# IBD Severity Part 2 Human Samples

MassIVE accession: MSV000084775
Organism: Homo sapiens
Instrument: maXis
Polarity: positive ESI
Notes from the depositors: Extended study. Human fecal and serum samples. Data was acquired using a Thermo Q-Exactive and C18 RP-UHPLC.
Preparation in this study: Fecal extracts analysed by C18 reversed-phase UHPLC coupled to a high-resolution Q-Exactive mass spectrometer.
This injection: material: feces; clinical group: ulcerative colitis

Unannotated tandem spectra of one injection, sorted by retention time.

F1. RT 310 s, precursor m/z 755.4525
89.0598 508 / 102.0681 183 / 124.0812 414 / 131.0699 146 / 133.0859 999 / 144.0764 160 / 146.0940 182 / 155.0993 301 / 166.0907 212 / 177.1123 659 / 188.1031 171 / 210.1174 294 / 221.1390 362 / 232.1294 149

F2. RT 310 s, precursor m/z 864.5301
89.0592 241 / 117.0897 236 / 124.0811 475 / 133.0863 999 / 146.0937 351 / 155.0986 168 / 166.0903 384 / 168.1080 207 / 175.0970 218 / 177.1128 880 / 190.1207 226 / 199.1279 189 / 221.1389 542 / 265.1643 291

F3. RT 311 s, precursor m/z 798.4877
89.0598 454 / 102.0686 197 / 117.0917 182 / 124.0810 409 / 133.0853 999 / 144.0780 355 / 146.0939 221 / 155.0982 436 / 175.0965 216 / 177.1123 842 / 188.1035 350 / 199.1272 238 / 221.1369 482 / 265.1624 210

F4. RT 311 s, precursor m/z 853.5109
89.0593 247 / 102.0676 140 / 124.0805 190 / 133.0863 999 / 146.0935 161 / 155.0990 131 / 175.0956 127 / 177.1142 570 / 188.1017 201 / 190.1231 88 / 199.1259 97 / 221.1409 472 / 232.1299 111 / 265.1659 110

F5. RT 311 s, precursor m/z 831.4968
87.0440 132 / 89.0604 419 / 102.0690 136 / 117.0899 149 / 133.0864 999 / 146.0936 501 / 177.1126 496 / 188.1045 147 / 199.1267 174 / 210.1174 225 / 221.1377 330 / 243.1519 152 / 265.1650 201 / 309.1754 130

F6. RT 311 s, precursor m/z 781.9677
89.0598 322 / 102.0671 202 / 124.0805 316 / 133.0862 999 / 146.0943 164 / 155.0990 196 / 166.0916 194 / 177.1122 481 / 188.1030 231 / 199.1268 157 / 210.1175 170 / 221.1350 181 / 232.1289 147 / 612.2931 192

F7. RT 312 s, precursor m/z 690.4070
87.0442 152 / 89.0599 637 / 102.0673 241 / 124.0807 380 / 133.0862 999 / 144.0769 268 / 146.0941 279 / 166.0899 305 / 168.1075 156 / 177.1125 670 / 188.1030 252 / 210.1155 141 / 221.1377 222 / 232.1287 138

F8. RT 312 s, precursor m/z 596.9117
73.0285 144 / 80.0544 170 / 87.0442 140 / 89.0596 543 / 102.0674 360 / 124.0811 463 / 133.0860 999 / 144.0768 208 / 146.0940 286 / 166.0904 213 / 168.1069 136 / 177.1122 626 / 188.1028 144 / 221.1386 170

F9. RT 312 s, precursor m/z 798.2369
87.0432 231 / 89.0600 643 / 124.0812 344 / 133.0855 999 / 155.0981 185 / 166.0893 270 / 168.1073 249 / 177.1116 698 / 188.1021 225 / 199.1274 214 / 210.1153 202 / 219.1207 167 / 221.1384 326 / 265.1618 184

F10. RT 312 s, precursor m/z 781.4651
89.0595 463 / 102.0675 248 / 124.0808 362 / 133.0860 999 / 146.0933 302 / 155.0993 236 / 166.0897 155 / 175.0959 144 / 177.1128 528 / 188.1041 152 / 190.1202 172 / 221.1387 229 / 232.1300 163 / 265.1650 140

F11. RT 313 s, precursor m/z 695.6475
89.0599 466 / 102.0681 258 / 124.0811 368 / 133.0861 999 / 144.0769 206 / 146.0939 220 / 155.0991 180 / 166.0900 226 / 168.1072 134 / 177.1124 516 / 188.1032 201 / 210.1174 151 / 221.1383 194 / 232.1294 145

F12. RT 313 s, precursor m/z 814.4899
89.0603 629 / 124.0803 185 / 133.0865 999 / 146.0938 349 / 166.0887 211 / 175.0965 181 / 177.1126 890 / 188.1036 202 / 210.1150 212 / 219.1174 215 / 221.1375 335 / 232.1267 220 / 243.1546 177 / 265.1623 212
